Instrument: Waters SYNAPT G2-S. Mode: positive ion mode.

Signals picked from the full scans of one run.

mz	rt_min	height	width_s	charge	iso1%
528.847	4.91	3.2e5	14	1	8
626.824	4.91	2.8e5	14	1	9
332.894	4.91	2.6e5	14	1	4
234.917	4.91	1.7e5	16	-	-
430.871	4.91	8.7e4	14	1	7
822.779	4.91	5.7e4	13	1	14
724.801	4.91	3.6e4	14	1	13
630.821	4.91	2.3e4	14	1	13
532.844	4.91	1.8e4	14	1	10
434.867	4.91	3.3e3	14	1	14
728.798	4.92	4.6e3	14	1	15
299.911	4.98	8.1e3	4	1	5
756.810	4.98	3.6e3	6	-	-
176.875	4.98	2.9e3	4	-	-
201.934	4.99	2.6e4	9	1	3
364.904	5.03	1.6e4	10	1	6
198.053	5.03	7.6e3	7	-	-
332.331	5.04	1.6e4	12	1	25
527.874	5.04	3.5e3	10	-	-
360.362	5.08	9.7e3	12	1	29
204.123	5.10	1.2e4	8	1	10
229.155	5.10	3.0e3	10	1	15
174.124	5.11	3.4e4	6	1	8
230.125	5.14	1.1e4	5	1	12
188.103	5.14	5.0e3	5	-	-
126.022	5.16	1.2e4	14	1	6
332.956	5.23	2.7e3	4	-	-
332.331	5.24	1.5e4	5	-	-
360.362	5.24	7.9e3	5	1	32
185.960	5.24	4.8e3	5	-	-
316.982	5.24	3.0e3	5	-	-
284.972	5.28	7.8e3	8	-	-
202.969	5.28	4.0e3	9	-	-
530.980	5.30	7.4e3	10	-	-
448.978	5.30	6.1e3	10	1	9
694.986	5.30	4.0e3	10	1	22
612.983	5.30	3.9e3	8	1	14
776.990	5.30	3.9e3	10	1	22
186.995	5.36	2.2e5	12	1	4
843.019	5.36	1.5e5	8	1	16
679.012	5.36	1.3e5	8	1	13
761.016	5.36	1.2e5	8	1	14
174.050	5.36	1.3e4	6	1	7
338.056	5.36	1.1e4	5	1	10
584.064	5.36	8.0e3	5	1	18
802.016	5.36	6.3e3	8	1	21
666.068	5.36	4.1e3	6	1	19
502.061	5.36	4.1e3	5	1	13
843.520	5.36	3.9e3	8	1	21
748.070	5.36	3.8e3	5	1	23
830.074	5.36	3.7e3	5	-	-
802.517	5.36	2.9e3	8	1	13
268.998	5.38	2.7e5	11	1	5
515.007	5.38	2.7e5	9	1	9
433.004	5.38	2.0e5	9	1	8
104.992	5.38	1.6e5	12	1	2
597.009	5.38	1.1e5	9	1	11
351.001	5.38	2.4e4	11	1	8
834.514	5.41	4.5e3	6	-	-
169.986	5.43	1.3e5	5	1	2
580.000	5.43	1.2e5	5	1	10
333.992	5.43	1.1e5	5	1	5
644.993	5.43	6.7e4	5	-	-
497.997	5.43	5.4e4	5	1	10
251.989	5.43	4.7e4	5	1	5
398.985	5.43	4.1e4	5	-	-
662.003	5.43	4.0e4	5	1	13
316.982	5.43	3.7e4	5	-	-
826.009	5.43	3.7e4	5	1	18
744.006	5.43	3.3e4	5	1	16
562.990	5.43	2.9e4	5	-	-
726.996	5.43	2.3e4	5	1	15
415.994	5.43	2.1e4	5	1	9
809.000	5.43	2.0e4	6	1	20
428.188	5.46	4.8e3	4	1	16
450.170	5.46	3.7e3	5	1	19
784.978	5.46	3.3e3	4	1	21
702.973	5.46	3.1e3	5	-	-
195.024	5.48	3.8e3	4	-	-
128.954	5.48	2.8e3	6	-	-
233.051	5.50	1.1e4	8	1	10
277.089	5.50	1.0e4	7	1	9
192.024	5.53	3.1e3	5	-	-
204.134	5.62	4.9e3	8	1	12
321.115	5.63	3.1e3	17	-	-
411.161	5.63	2.7e3	12	1	20
127.039	5.70	1.9e4	6	1	7
325.053	5.70	1.3e4	5	1	14
363.009	5.70	6.0e3	6	1	13
347.035	5.70	5.9e3	6	1	17
303.071	5.70	3.8e3	5	-	-
149.021	5.70	3.4e3	5	1	5
341.026	5.70	2.7e3	7	1	17
123.055	5.71	3.9e3	7	1	6
311.160	5.73	8.2e3	6	1	17
270.181	5.73	4.6e3	8	1	15
285.156	5.75	5.0e3	6	1	16
355.263	5.75	2.9e3	6	1	25
240.123	5.76	2.9e3	6	1	14
245.161	5.83	7.1e3	8	1	12
304.165	5.83	2.6e3	8	1	19
211.069	5.85	6.6e3	5	1	11
130.050	5.85	2.9e3	6	-	-
198.087	5.88	8.0e3	5	1	9
110.071	5.88	3.2e3	7	-	-
143.082	5.92	1.8e5	14	1	5
165.064	5.92	6.5e3	21	1	10
101.071	5.92	3.1e3	16	-	-
207.113	5.95	1.4e4	14	1	11
281.149	5.95	4.0e3	11	1	20
215.139	5.95	3.0e3	21	1	14
160.108	5.96	7.6e3	15	1	9
229.155	6.02	1.6e4	33	1	13
241.155	6.02	8.0e3	31	1	17
338.087	6.03	2.2e4	5	1	16
162.055	6.03	1.0e4	5	1	11
223.108	6.03	3.9e3	8	1	9
240.095	6.05	2.7e3	5	1	11
271.140	6.12	3.7e4	6	1	12
189.087	6.22	3.6e3	8	1	10
162.113	6.32	3.4e5	21	1	6
103.039	6.32	1.9e4	21	1	5
102.091	6.32	4.8e3	21	1	8
132.077	6.37	7.7e4	17	1	5
124.087	6.40	5.7e3	14	1	7
170.093	6.40	5.4e3	14	1	10
168.052	6.46	9.2e3	8	1	7
189.087	6.48	3.4e3	5	1	9
290.150	6.48	3.3e3	6	1	13
190.144	6.48	3.0e3	7	1	12
144.102	6.50	3.5e3	10	1	11
297.145	6.54	1.1e6	9	1	12
279.134	6.54	2.7e3	7	1	18
192.102	6.55	2.8e4	7	1	11
253.155	6.55	1.1e4	7	1	17
255.134	6.55	9.0e3	7	1	12
210.113	6.55	8.0e3	7	1	13
194.118	6.55	3.9e3	7	1	13
164.071	6.55	3.1e3	7	1	9
118.061	6.57	3.1e3	13	1	7
190.119	6.59	3.2e3	10	1	11
146.093	6.64	6.4e4	7	1	6
128.082	6.64	4.2e3	7	-	-
592.298	6.64	3.0e3	6	1	42
241.155	6.66	5.6e3	31	1	16
129.066	6.66	4.5e3	8	1	6
156.102	6.69	2.9e3	8	1	14
365.106	6.71	4.0e4	18	1	12
381.079	6.71	2.4e4	17	1	13
226.108	6.71	1.9e4	6	1	11
176.103	6.71	1.2e4	7	1	8
127.039	6.71	4.2e3	12	1	8
145.050	6.71	4.0e3	13	1	12
229.155	6.75	1.1e5	13	1	10
301.151	6.80	8.2e3	7	1	15
295.129	6.84	7.0e3	6	1	21
284.172	6.84	6.3e3	7	1	14
313.139	6.84	4.7e3	5	1	20
231.170	6.87	3.5e4	7	1	12
160.108	6.89	5.6e3	16	1	7
217.130	6.92	4.0e4	17	1	9
127.050	6.92	6.5e3	6	1	5
259.093	6.92	3.9e3	6	1	23
200.103	6.92	2.8e3	16	-	-
171.113	6.96	3.8e3	15	1	10
146.118	6.98	2.2e4	11	1	9
350.101	7.02	4.6e3	19	1	12
491.099	7.04	2.9e3	19	1	19
497.133	7.04	2.8e3	20	1	23
535.089	7.04	2.7e3	10	1	19
176.128	7.06	8.5e3	7	1	10
288.228	7.06	6.7e3	10	1	14
203.139	7.07	6.5e3	13	1	11
130.050	7.09	3.2e3	17	1	7
160.134	7.14	1.7e5	9	1	7
101.060	7.14	1.4e4	16	1	7
340.186	7.16	4.0e3	9	1	16
170.093	7.18	1.7e4	15	1	9
294.145	7.19	8.8e3	6	1	16
252.144	7.19	3.5e3	7	1	11
259.165	7.21	5.4e3	6	1	13
217.155	7.26	3.2e4	8	1	10
145.050	7.29	5.1e3	17	1	9
325.113	7.29	4.9e3	17	-	-
533.260	7.29	3.6e3	6	1	21
258.110	7.31	3.5e4	8	1	8
104.107	7.31	1.3e4	9	1	7
168.066	7.34	3.4e3	5	-	-
163.060	7.36	3.6e3	19	-	-
281.150	7.38	9.1e3	7	1	17
168.077	7.38	7.3e3	8	1	10
274.092	7.38	3.8e3	18	1	18
189.124	7.39	1.0e4	7	1	8
129.103	7.39	4.7e3	6	1	5
316.175	7.39	2.9e3	7	-	-
311.160	7.41	3.9e3	6	1	15
342.155	7.43	6.4e3	14	1	17
267.134	7.46	2.1e6	17	1	12
172.097	7.46	7.2e3	17	1	10
130.086	7.46	6.6e3	19	1	9
223.144	7.46	4.7e3	17	1	14
126.091	7.46	3.9e3	20	1	12
225.124	7.46	3.7e3	19	1	14
533.260	7.48	3.1e3	4	1	31
318.191	7.53	1.1e4	5	1	18
365.105	7.56	2.2e4	23	1	12
381.079	7.56	1.7e4	19	1	14
316.175	7.56	4.4e3	6	-	-
353.134	7.56	3.4e3	10	1	25
266.160	7.58	1.6e4	7	-	-
296.160	7.58	2.8e3	8	1	15
126.055	7.58	2.7e3	82	-	-
297.145	7.59	1.6e5	27	1	12
124.087	7.59	2.9e3	27	1	11
229.118	7.61	3.3e4	36	1	12
132.066	7.61	4.4e3	36	-	-
357.166	7.61	3.0e3	6	-	-
170.092	7.61	2.9e3	37	1	12
182.081	7.63	5.5e4	5	1	9
275.160	7.64	2.7e3	5	1	20
262.128	7.66	7.5e3	8	1	14
226.107	7.68	7.3e3	36	-	-
229.131	7.68	4.0e3	6	-	-
196.097	7.70	2.2e4	5	1	10
812.442	7.70	2.6e3	5	1	46
304.175	7.73	3.5e4	5	1	15
156.102	7.73	5.1e3	11	1	14
218.114	7.75	3.0e3	6	-	-
422.144	7.76	7.3e3	5	1	22
311.123	7.76	3.1e3	7	-	-
392.134	7.78	2.2e4	5	1	16
361.171	7.80	3.1e3	20	1	23
340.063	7.83	4.4e3	6	1	13
283.042	7.84	5.9e3	7	-	-
289.150	7.86	1.4e4	6	-	-
261.145	7.86	3.0e3	9	-	-
256.082	7.90	5.6e3	6	1	12
422.195	7.90	4.2e3	6	1	26
249.116	7.90	2.7e3	20	1	18
271.129	7.91	2.9e3	6	-	-
328.139	7.95	3.6e3	15	1	21
286.139	7.96	1.8e4	22	1	16
334.186	7.96	8.2e3	6	1	16
266.123	7.96	5.6e3	17	-	-
302.159	7.96	2.9e3	6	1	26
382.076	7.98	2.0e4	4	1	16
206.045	7.98	1.1e4	4	1	14
305.077	8.02	4.9e3	5	1	17
189.087	8.02	4.3e3	22	-	-
343.161	8.02	4.1e3	19	1	24
248.113	8.05	2.5e4	19	-	-
241.129	8.07	2.1e4	8	1	12
332.170	8.07	5.0e3	6	1	16
130.050	8.10	3.7e3	16	1	7
231.098	8.10	3.3e3	24	-	-
255.064	8.10	3.0e3	7	-	-
212.053	8.11	4.9e3	6	1	10
437.238	8.11	3.2e3	7	1	19
413.239	8.13	2.8e3	8	1	24
290.159	8.15	5.5e4	5	1	13
314.123	8.16	1.2e4	15	1	19
121.065	8.16	4.1e3	15	1	12
138.091	8.16	3.7e3	7	1	12
241.049	8.18	2.6e3	6	-	-
192.102	8.20	2.9e3	10	1	12
255.134	8.22	8.0e4	9	1	12
210.112	8.22	7.3e3	11	1	13
284.043	8.23	5.5e3	6	1	8
266.032	8.23	3.0e3	5	-	-
276.144	8.30	7.6e4	5	1	12
262.128	8.30	3.4e4	5	1	10
175.071	8.30	6.9e3	6	-	-
227.113	8.30	4.4e3	8	1	10
356.134	8.30	4.4e3	12	1	22
210.087	8.30	2.7e3	7	-	-
259.140	8.34	3.4e3	9	1	15
334.186	8.36	5.1e3	5	1	21
252.072	8.42	4.3e3	5	1	14
176.067	8.43	7.9e3	5	1	9
259.129	8.45	1.4e4	6	1	14
213.123	8.45	6.0e3	6	1	13
178.071	8.47	5.7e3	6	-	-
160.060	8.47	4.0e3	5	-	-
114.055	8.47	3.9e3	6	-	-
453.124	8.48	3.3e4	12	1	21
267.134	8.48	1.2e4	7	-	-
303.155	8.48	6.7e3	6	-	-
365.173	8.52	2.8e4	7	1	16
277.093	8.52	4.9e3	12	1	17
313.139	8.52	2.8e3	16	1	23
306.154	8.55	1.1e4	5	1	16
655.275	8.55	2.7e3	5	1	45
467.249	8.59	4.7e4	6	1	22
348.070	8.59	6.0e3	6	-	-
177.038	8.63	5.0e3	7	-	-
384.114	8.63	5.0e3	5	1	19
391.027	8.63	3.1e3	6	1	14
351.158	8.65	9.0e3	17	1	22
205.082	8.65	4.4e3	6	1	10
159.076	8.65	3.4e3	6	-	-
298.052	8.68	1.4e4	5	1	11
245.113	8.68	7.2e3	6	1	13
350.180	8.68	4.8e3	6	1	21
283.128	8.68	3.5e3	8	1	17
261.144	8.72	3.9e4	5	1	11
473.175	8.75	1.4e4	8	1	22
291.154	8.84	3.3e3	10	-	-
309.165	8.86	4.5e3	11	-	-
203.150	8.90	1.3e5	7	1	7
191.066	8.90	9.5e3	6	1	8
527.156	8.90	9.3e3	11	1	22
695.233	8.90	7.3e3	6	1	25
543.130	8.90	7.0e3	14	1	18
172.108	8.90	6.0e3	11	1	11
241.031	8.90	5.9e3	14	1	7
116.070	8.90	5.9e3	9	1	8
158.129	8.90	5.7e3	7	1	11
271.103	8.90	5.4e3	7	1	14
145.061	8.90	4.8e3	7	1	6
325.112	8.92	9.1e3	11	-	-
163.060	8.92	4.9e3	13	1	7
332.156	8.92	4.0e3	6	1	19
248.112	8.92	3.5e3	10	1	16
343.122	8.92	2.8e3	15	1	14
707.995	8.99	2.0e4	8	1	23
593.001	8.99	1.5e4	8	1	25
822.989	8.99	1.2e4	8	1	37
248.021	8.99	8.0e3	9	-	-
478.008	8.99	7.7e3	9	1	15
363.015	8.99	5.6e3	9	-	-
650.498	8.99	5.6e3	6	1	57
535.504	8.99	5.1e3	6	1	52
765.491	8.99	4.7e3	6	1	70
133.028	8.99	3.7e3	8	-	-
522.201	9.02	2.8e3	15	1	19
309.165	9.04	4.5e3	11	1	18
332.156	9.04	4.5e3	4	-	-
291.154	9.04	3.1e3	11	1	16
295.149	9.11	3.3e3	13	1	16
221.076	9.20	2.7e3	6	1	15
360.362	9.29	2.0e4	55	-	-
399.143	9.29	7.6e3	8	1	21
298.096	9.29	3.6e3	8	1	20
279.685	9.29	2.8e3	15	2	38
250.093	9.31	9.8e3	7	1	11
255.133	9.31	3.0e3	8	-	-
333.140	9.32	4.1e4	5	1	12
239.138	9.32	4.4e3	7	1	14
353.112	9.34	8.9e3	4	1	16
287.134	9.34	4.4e3	4	-	-
225.123	9.36	1.2e5	7	1	10
130.086	9.36	4.3e4	7	1	6
319.160	9.36	4.6e3	14	1	15
254.102	9.36	4.6e3	38	-	-
347.155	9.36	2.7e3	4	-	-
223.074	9.39	3.9e3	13	1	7
134.027	9.39	3.1e3	13	-	-
247.140	9.47	4.3e3	13	1	9
219.134	9.51	5.0e3	6	1	10
309.165	9.54	1.0e4	10	1	15
291.154	9.54	7.3e3	12	1	12
152.057	9.56	4.8e3	5	-	-
205.154	9.58	4.2e3	18	-	-
180.088	9.58	3.8e3	5	1	6
243.043	9.58	3.4e3	6	1	12
289.048	9.59	3.3e3	5	1	11
837.296	9.64	6.5e3	6	1	30
526.125	9.66	4.0e3	8	1	23
469.104	9.71	1.2e4	4	1	22
262.139	9.74	8.2e3	9	1	11
758.219	9.74	3.3e3	49	-	-
469.104	9.81	1.7e4	5	1	16
226.107	9.83	5.0e3	48	-	-
297.144	9.85	1.2e5	45	1	12
242.161	9.86	3.6e3	6	-	-
328.957	9.90	2.6e3	5	-	-
423.007	9.91	8.1e4	6	1	12
615.032	9.91	3.0e4	6	1	18
404.996	9.91	1.6e4	6	1	11
520.982	9.91	8.0e3	6	1	13
230.981	9.91	5.2e3	8	-	-
652.980	9.91	4.6e3	6	1	23
845.007	9.91	3.7e3	3	1	32
460.957	9.91	3.5e3	6	-	-
441.979	9.91	3.3e3	4	-	-
215.016	9.93	6.1e3	20	-	-
637.003	9.98	5.2e3	9	1	29
829.029	9.98	4.2e3	7	1	40
426.003	9.98	3.5e3	6	2	51
407.030	9.99	1.4e5	10	1	22
389.019	9.99	4.5e4	9	1	21
444.983	9.99	7.3e3	15	1	27
505.006	9.99	2.8e3	15	1	33
621.025	10.01	2.6e4	8	1	46
429.000	10.01	2.1e4	6	1	42
813.052	10.01	1.4e4	8	1	49
301.040	10.01	1.0e4	11	1	24
371.009	10.01	9.4e3	11	1	28
835.022	10.01	5.5e3	5	1	65
642.995	10.01	5.0e3	5	1	65
